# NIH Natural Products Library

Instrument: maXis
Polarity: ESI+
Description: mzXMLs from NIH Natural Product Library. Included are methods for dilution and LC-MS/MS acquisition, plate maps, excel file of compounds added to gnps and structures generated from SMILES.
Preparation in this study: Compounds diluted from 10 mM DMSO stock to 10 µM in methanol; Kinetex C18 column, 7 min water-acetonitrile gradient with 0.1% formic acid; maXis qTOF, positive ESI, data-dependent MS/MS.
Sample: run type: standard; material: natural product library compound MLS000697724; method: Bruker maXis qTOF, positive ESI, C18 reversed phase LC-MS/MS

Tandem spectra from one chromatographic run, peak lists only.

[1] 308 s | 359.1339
{161.134, 1000}
{135.115, 982}
{201.165, 946}
{128.023, 911}
{163.050, 911}
{123.145, 893}
{115.051, 875}
{187.143, 839}
{251.093, 786}
{339.242, 768}
{121.103, 714}
{152.959, 714}
{183.052, 697}
{189.152, 697}
{280.116, 678}
{283.269, 678}
{149.133, 625}
{229.189, 625}

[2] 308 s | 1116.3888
{444.233, 1000}
{445.236, 220}
{107.967, 208}
{359.256, 60}
{780.496, 40}
{446.235, 27}
{360.257, 21}

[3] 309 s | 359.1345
{145.106, 1000}
{275.118, 712}
{257.219, 695}
{119.089, 678}
{131.085, 678}
{120.092, 627}
{129.065, 627}
{186.028, 627}
{333.242, 610}
{183.068, 593}
{135.115, 576}
{235.087, 509}
{283.232, 441}
{167.066, 424}
{357.194, 407}
{328.035, 390}

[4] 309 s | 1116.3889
{444.234, 1000}
{445.232, 193}
{107.967, 187}
{359.254, 66}
{446.233, 53}
{338.853, 40}
{226.952, 36}
{401.693, 35}
{711.284, 34}
{243.945, 32}
{306.007, 32}
{499.197, 32}
{694.689, 32}
{1097.246, 31}
{388.253, 31}
{237.102, 29}
{286.780, 29}
{353.352, 29}

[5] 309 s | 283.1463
{135.115, 1000}
{159.125, 738}
{195.041, 688}
{143.086, 650}
{214.167, 650}
{95.086, 637}
{129.065, 637}
{173.141, 600}
{211.152, 588}
{119.086, 563}
{121.102, 563}
{227.176, 563}
{136.123, 550}
{225.163, 550}
{281.163, 550}
{130.073, 537}
{215.194, 537}
{94.969, 525}

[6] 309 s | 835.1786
{499.194, 1000}
{500.197, 416}
{502.203, 142}
{501.197, 99}
{151.130, 80}
{377.269, 77}
{499.290, 76}
{217.198, 72}
{129.131, 65}
{454.140, 65}
{412.151, 62}
{498.930, 62}
{524.363, 62}
{312.876, 61}
{447.211, 61}
{784.697, 61}
{393.131, 59}
{417.225, 59}

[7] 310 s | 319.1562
{147.114, 1000}
{133.102, 776}
{187.148, 750}
{155.061, 448}
{213.161, 440}
{149.126, 422}
{163.151, 405}
{290.188, 396}
{257.265, 388}
{119.087, 379}
{161.136, 354}
{201.083, 354}
{107.086, 345}
{136.116, 345}
{149.143, 345}
{258.230, 345}
{189.169, 336}
{242.189, 310}

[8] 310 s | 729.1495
{352.092, 1000}
{393.139, 248}
{353.090, 172}
{337.067, 151}
{394.132, 137}
{351.921, 132}
{352.152, 123}
{360.920, 113}
{391.097, 111}
{433.836, 111}
{359.261, 109}
{448.824, 104}
{501.204, 104}
{202.233, 99}
{318.172, 99}
{369.160, 94}
{499.202, 94}
{541.024, 94}

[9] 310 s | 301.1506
{187.148, 1000}
{283.242, 820}
{105.067, 676}
{135.112, 626}
{95.085, 611}
{147.114, 597}
{173.132, 597}
{175.145, 561}
{159.119, 547}
{133.100, 532}
{189.165, 496}
{120.090, 460}
{217.201, 425}
{97.096, 381}
{119.083, 381}
{162.141, 374}
{132.090, 360}
{265.940, 353}

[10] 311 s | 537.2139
{175.070, 1000}
{217.897, 906}
{337.112, 906}
{127.105, 887}
{151.074, 887}
{105.069, 830}
{402.020, 812}
{317.143, 793}
{405.230, 793}
{322.053, 773}
{310.893, 736}
{535.353, 717}
{370.216, 660}
{313.140, 641}
{239.141, 623}
{374.244, 604}
{209.025, 585}
{312.731, 585}

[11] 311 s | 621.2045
{619.393, 1000}
{409.190, 323}
{285.097, 293}
{434.706, 268}
{340.904, 262}
{155.065, 256}
{250.875, 256}
{337.060, 256}
{465.913, 256}
{141.912, 250}
{304.925, 250}
{342.011, 250}
{577.180, 244}
{158.089, 238}
{269.290, 238}
{359.246, 232}
{408.969, 226}
{193.089, 213}

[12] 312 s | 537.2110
{185.093, 1000}
{187.031, 850}
{107.090, 834}
{197.059, 733}
{295.877, 683}
{422.862, 667}
{437.192, 667}
{195.080, 650}
{336.933, 634}
{535.382, 634}
{322.060, 617}
{233.016, 600}
{249.117, 583}
{399.215, 583}
{230.088, 533}
{300.879, 517}
{324.171, 517}
{402.211, 517}

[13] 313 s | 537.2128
{395.479, 1000}
{401.213, 955}
{417.881, 851}
{336.067, 821}
{304.957, 746}
{369.046, 732}
{514.368, 716}
{160.075, 687}
{276.027, 687}
{283.186, 672}
{270.032, 642}
{352.848, 642}
{535.378, 627}
{481.164, 612}
{352.082, 582}
{396.933, 567}
{318.002, 507}
{291.080, 493}

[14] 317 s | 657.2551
{117.086, 1000}
{107.967, 649}
{455.320, 532}
{467.823, 532}
{233.177, 479}
{448.867, 458}
{521.279, 458}
{276.884, 447}
{343.176, 415}
{306.955, 394}
{240.235, 383}
{346.973, 383}
{259.008, 351}
{260.220, 330}
{301.854, 330}
{118.887, 319}
{133.984, 319}
{159.132, 319}

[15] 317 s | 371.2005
{268.266, 1000}
{283.056, 575}
{269.266, 456}
{171.857, 394}
{141.065, 350}
{253.059, 331}
{267.198, 331}
{160.125, 300}
{329.139, 300}
{135.050, 288}
{344.911, 288}
{136.049, 275}
{298.062, 269}
{175.121, 262}
{211.227, 250}
{287.172, 238}
{200.773, 231}
{266.993, 231}

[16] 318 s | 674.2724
{117.099, 1000}
{292.968, 980}
{157.942, 961}
{343.073, 921}
{571.096, 921}
{440.778, 902}
{115.077, 882}
{551.126, 882}
{383.971, 784}
{596.135, 784}
{183.100, 765}
{464.205, 745}
{371.094, 726}
{294.899, 706}
{613.077, 706}
{582.337, 667}
{591.169, 667}
{475.304, 647}

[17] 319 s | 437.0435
{133.087, 1000}
{245.109, 922}
{303.129, 922}
{215.112, 902}
{304.133, 863}
{420.321, 804}
{212.104, 785}
{368.892, 765}
{238.117, 745}
{232.940, 706}
{157.062, 647}
{245.059, 608}
{380.818, 589}
{382.113, 549}
{297.025, 451}
{339.238, 451}
{350.861, 294}
{336.937, 196}

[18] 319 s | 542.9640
{233.025, 1000}
{437.201, 651}
{197.031, 528}
{401.214, 481}
{335.040, 472}
{464.205, 462}
{209.098, 443}
{223.107, 443}
{291.073, 425}
{276.046, 415}
{195.078, 396}
{346.106, 396}
{363.852, 377}
{384.868, 377}
{234.081, 358}
{320.922, 349}
{323.055, 349}
{420.937, 349}

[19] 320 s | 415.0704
{119.085, 1000}
{107.085, 337}
{99.050, 265}
{120.085, 265}
{104.062, 245}
{117.073, 240}
{122.100, 240}
{189.081, 240}
{135.080, 230}
{158.061, 224}
{304.092, 204}
{413.320, 204}
{97.063, 194}
{268.875, 194}
{113.956, 189}
{380.981, 173}
{148.105, 163}
{129.054, 148}

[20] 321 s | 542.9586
{437.189, 1000}
{438.193, 957}
{181.065, 620}
{224.915, 587}
{303.124, 565}
{207.019, 522}
{304.043, 522}
{481.171, 522}
{295.060, 500}
{269.967, 489}
{119.852, 478}
{437.235, 478}
{326.990, 467}
{276.050, 457}
{163.024, 446}
{130.160, 435}
{251.185, 435}
{308.035, 435}

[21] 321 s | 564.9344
{437.183, 1000}
{563.366, 541}
{437.242, 365}
{277.076, 308}
{532.880, 308}
{437.400, 302}
{205.967, 289}
{192.976, 258}
{225.032, 258}
{450.995, 251}
{431.303, 233}
{245.034, 226}
{317.189, 214}
{427.899, 214}
{257.987, 189}
{297.152, 189}
{406.349, 189}
{436.987, 189}

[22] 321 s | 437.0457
{303.118, 1000}
{119.084, 662}
{359.994, 437}
{381.852, 409}
{401.737, 380}
{407.188, 352}
{213.079, 310}
{306.341, 310}
{155.083, 303}
{411.832, 303}
{432.916, 296}
{288.999, 282}
{137.095, 268}
{302.868, 268}
{157.909, 254}
{310.115, 254}
{137.016, 247}
{183.904, 247}

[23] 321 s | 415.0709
{119.086, 1000}
{135.081, 106}
{107.087, 103}
{120.087, 56}
{105.069, 54}
{104.062, 48}
{169.097, 34}
{119.043, 32}
{408.800, 32}
{118.941, 31}
{118.921, 31}
{146.103, 31}
{115.051, 28}
{117.070, 28}
{130.057, 27}
{236.943, 27}
{118.066, 25}
{103.053, 24}

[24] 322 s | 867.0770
{453.167, 1000}
{454.169, 307}
{455.170, 207}
{456.175, 41}
{438.200, 28}
{119.086, 25}
{399.402, 25}
{437.192, 25}
{424.175, 23}
{236.095, 22}
{274.053, 22}
{403.082, 22}
{451.227, 21}
{198.080, 21}
{419.962, 20}

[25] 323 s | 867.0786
{453.166, 1000}
{454.169, 275}
{455.172, 118}
{456.167, 66}
{456.174, 53}
{725.914, 43}
{737.531, 41}
{420.304, 35}
{438.188, 34}
{288.238, 33}
{454.234, 31}
{390.023, 29}
{437.210, 28}
{392.066, 28}
{650.080, 28}
{331.276, 27}
{453.674, 27}
{455.388, 27}

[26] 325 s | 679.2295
{677.428, 1000}
{437.190, 581}
{563.100, 357}
{268.869, 308}
{511.194, 308}
{328.042, 301}
{166.090, 287}
{324.892, 266}
{120.988, 252}
{410.307, 245}
{135.002, 238}
{439.217, 238}
{511.131, 231}
{566.159, 231}
{625.239, 231}
{677.491, 224}
{421.321, 203}
{621.859, 203}

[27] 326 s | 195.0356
{121.029, 1000}
{95.044, 602}
{95.076, 457}
{116.095, 406}
{117.069, 398}
{139.055, 391}
{106.981, 348}
{170.966, 312}
{109.031, 275}
{174.971, 268}
{137.128, 254}

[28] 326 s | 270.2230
{158.185, 1000}
{138.969, 722}
{147.048, 671}
{98.036, 608}
{142.021, 481}
{163.004, 456}
{172.071, 405}
{175.039, 380}
{255.923, 380}
{134.937, 367}
{182.108, 367}
{190.172, 367}
{131.044, 278}
{251.930, 241}
{108.009, 152}

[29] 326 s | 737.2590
{324.293, 1000}
{206.061, 968}
{140.835, 886}
{433.832, 804}
{568.729, 771}
{607.790, 738}
{371.904, 722}
{399.057, 656}
{586.807, 640}
{226.959, 607}
{453.182, 607}
{417.884, 574}
{242.948, 541}
{531.778, 525}
{566.790, 492}
{565.090, 476}
{565.107, 443}
{390.267, 426}

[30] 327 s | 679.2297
{437.209, 1000}
{380.038, 895}
{292.216, 860}
{677.439, 860}
{327.023, 842}
{437.181, 684}
{458.166, 649}
{310.080, 614}
{512.771, 614}
{489.185, 562}
{488.696, 544}
{503.828, 509}
{350.921, 491}
{491.874, 491}
{205.827, 474}
{427.846, 474}
{481.809, 456}
{575.957, 456}
